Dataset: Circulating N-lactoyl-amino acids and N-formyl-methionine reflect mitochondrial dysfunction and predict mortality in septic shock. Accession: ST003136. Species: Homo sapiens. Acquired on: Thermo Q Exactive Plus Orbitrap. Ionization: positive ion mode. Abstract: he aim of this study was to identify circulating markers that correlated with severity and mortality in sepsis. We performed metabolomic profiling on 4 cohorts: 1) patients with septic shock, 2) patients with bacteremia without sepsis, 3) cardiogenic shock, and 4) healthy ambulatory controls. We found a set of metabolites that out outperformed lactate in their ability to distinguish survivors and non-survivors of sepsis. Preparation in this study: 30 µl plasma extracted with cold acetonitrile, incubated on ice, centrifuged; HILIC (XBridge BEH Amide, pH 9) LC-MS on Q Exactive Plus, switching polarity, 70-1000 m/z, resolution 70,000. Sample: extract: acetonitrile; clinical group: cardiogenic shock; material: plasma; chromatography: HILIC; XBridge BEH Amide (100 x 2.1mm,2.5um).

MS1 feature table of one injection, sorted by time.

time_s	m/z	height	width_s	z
84	74.060	1.2e6	5	-
84	97.076	1.0e6	5	-
84	149.095	7.8e5	6	-
84	113.071	6.6e5	5	-
84	125.071	5.1e5	5	-
84	167.092	5.1e5	5	-
84	97.040	2.9e5	5	-
84	141.091	2.7e5	6	-
84	87.055	2.6e5	5	-
84	167.107	1.1e5	7	-
85	101.071	5.6e5	5	-
85	74.095	5.2e5	7	-
85	127.087	3.5e5	6	-
87	254.009	9.1e5	3	-
87	166.086	8.6e5	3	-
87	265.049	8.5e5	3	-
87	168.066	8.1e5	3	-
87	179.085	7.3e5	3	-
87	279.232	6.2e5	5	-
87	110.060	5.3e5	12	-
87	142.123	5.1e5	7	-
87	475.212	5.0e5	5	-
87	149.060	4.6e5	7	-
87	299.258	3.9e5	6	-
87	118.065	3.3e5	6	-
87	252.217	3.2e5	3	-
87	183.079	2.3e5	6	-
87	271.227	1.3e5	7	-
88	172.133	8.7e5	6	-
88	273.054	8.2e5	5	-
88	295.227	8.1e5	3	-
88	854.569	7.4e5	5	-
88	285.124	7.0e5	5	-
88	198.128	5.2e5	3	-
88	251.050	4.2e5	3	-
88	191.164	3.8e5	5	-
88	130.086	3.5e5	6	-
88	131.107	2.9e5	6	-
88	227.164	2.3e5	8	-
88	98.983	1.5e5	5	-
88	209.154	1.4e5	7	-
88	309.227	1.3e5	5	-
89	149.117	1.0e6	6	-
89	262.038	1.0e6	7	-
89	816.590	7.0e5	5	1
89	87.398	5.2e5	3	-
89	856.583	5.1e5	5	1
89	774.542	4.7e5	5	-
89	858.598	4.5e5	5	-
89	279.065	4.0e5	6	-
89	828.550	3.9e5	5	-
89	92.508	3.4e5	7	-
89	846.637	3.3e5	8	-
89	862.631	2.7e5	7	-
89	313.237	2.6e5	5	-
89	251.185	2.5e5	7	-
89	155.143	2.5e5	11	-
89	182.081	2.5e5	13	-
89	88.064	2.2e5	5	-
89	259.190	1.8e5	5	-
89	211.133	1.5e5	6	-
89	122.096	1.1e5	5	-
90	90.176	1.1e6	6	-
90	822.634	9.6e5	6	1
90	778.537	9.3e5	6	1
90	89.615	8.1e5	5	-
90	820.583	7.4e5	5	1
90	792.552	7.4e5	7	1
90	750.544	6.1e5	6	1
90	88.288	5.3e5	5	-
90	822.597	5.2e5	6	-
90	764.558	5.2e5	5	-
90	325.248	4.8e5	6	-
90	92.843	4.8e5	5	-
90	748.526	4.5e5	6	-
90	848.652	4.1e5	6	1
90	824.613	3.7e5	6	-
90	84.618	3.5e5	6	-
90	850.667	3.2e5	10	-
90	776.558	3.2e5	6	-
90	85.173	2.5e5	5	-
90	85.397	2.3e5	6	-
91	137.071	7.8e5	15	-
91	125.000	7.3e5	19	-
91	86.838	6.4e5	5	-
91	98.984	6.1e5	13	-
91	84.060	5.9e5	5	-
91	87.060	4.1e5	9	-
91	86.096	3.3e5	13	-
91	752.557	3.0e5	9	-
91	87.172	2.8e5	7	-
91	195.639	2.7e5	5	-
91	461.196	2.6e5	7	-
91	90.400	2.5e5	8	-
91	87.621	2.4e5	7	-
91	414.270	2.0e5	5	-
91	185.077	1.6e5	19	-
91	140.011	1.5e5	8	-
91	502.322	1.2e5	6	-
92	768.553	1.1e6	8	1
92	764.523	8.2e5	7	1
92	770.567	6.9e5	8	1
92	766.537	5.0e5	7	1
92	184.068	4.8e5	13	-
92	724.527	3.1e5	7	-
92	189.890	2.3e5	7	-
94	740.523	6.6e5	7	1
94	189.639	5.0e5	8	2
94	728.522	3.3e5	6	-
94	81.504	2.0e5	7	-
94	759.275	1.5e5	6	-
94	825.656	1.5e5	6	-
95	774.598	1.1e6	9	1
95	130.065	9.8e5	9	-
95	491.207	9.0e5	5	-
95	193.144	5.7e5	6	-
95	772.620	5.5e5	11	1
95	704.522	5.5e5	6	1
95	159.102	4.9e5	9	-
95	135.102	4.9e5	15	-
95	84.731	4.8e5	7	-
95	742.538	4.6e5	7	1
95	81.393	4.1e5	5	-
95	718.574	3.9e5	7	1
95	678.506	3.7e5	5	-
95	431.315	3.7e5	7	-
95	203.081	3.3e5	5	-
95	194.139	2.9e5	5	-
95	87.622	2.6e5	6	-
95	186.079	2.5e5	5	-
95	177.112	2.5e5	5	-
95	191.082	2.4e5	8	-
95	800.613	2.1e5	9	-
95	718.537	2.1e5	7	-
95	716.558	2.1e5	7	-
95	772.550	1.9e5	7	-
95	196.647	1.4e5	7	-
95	85.841	1.3e5	6	-
95	81.617	8.6e4	6	-
96	759.630	7.7e5	6	-
96	716.523	5.4e5	5	1
96	211.083	4.5e5	5	-
96	177.040	4.1e5	5	-
96	129.037	4.0e5	7	-
96	416.285	3.8e5	4	-
96	372.259	3.6e5	4	-
96	143.107	3.2e5	4	-
96	153.127	2.8e5	8	-
96	101.042	1.5e5	5	-
96	87.734	1.2e5	6	-
97	904.591	1.1e6	5	1
97	689.559	9.8e5	5	1
97	757.621	9.7e5	5	-
97	77.949	6.6e5	4	-
97	398.327	6.3e5	4	-
97	627.534	5.9e5	5	1
97	727.574	5.5e5	4	-
97	484.327	5.2e5	4	-
97	777.583	5.2e5	5	-
97	809.648	4.8e5	5	-
97	78.285	4.4e5	4	-
97	115.095	3.7e5	6	-
97	647.511	3.3e5	5	-
97	674.531	3.0e5	5	-
97	592.470	2.9e5	5	-
97	603.535	2.9e5	5	-
97	78.061	2.6e5	4	-
97	887.564	2.5e5	4	-
97	197.128	2.4e5	8	-
97	450.358	2.4e5	4	-
97	84.505	2.2e5	12	-
97	717.590	2.2e5	5	-
97	842.637	2.0e5	7	-
97	117.091	2.0e5	7	-
97	396.311	2.0e5	4	-
97	585.375	1.9e5	5	-
97	456.405	1.7e5	4	-
97	878.573	1.6e5	5	-
97	599.504	1.4e5	5	-
97	715.575	1.4e5	5	-
98	517.331	8.3e5	6	-
98	464.283	7.1e5	5	-
98	816.621	6.6e5	8	1
98	552.403	6.4e5	5	1
98	100.076	4.5e5	5	-
98	300.134	3.0e5	19	-
98	157.084	2.9e5	5	-
98	199.108	2.7e5	6	-
98	434.326	1.5e5	6	-
98	725.558	1.5e5	5	-
100	80.049	7.8e5	7	-
100	285.124	5.7e5	6	-
100	572.371	5.1e5	6	-
100	538.386	3.6e5	5	-
100	844.654	2.8e5	9	1
100	506.362	2.7e5	6	-
100	840.622	2.1e5	5	-
100	152.128	1.9e5	8	-
100	799.668	1.8e5	6	-
100	170.075	1.1e5	13	-
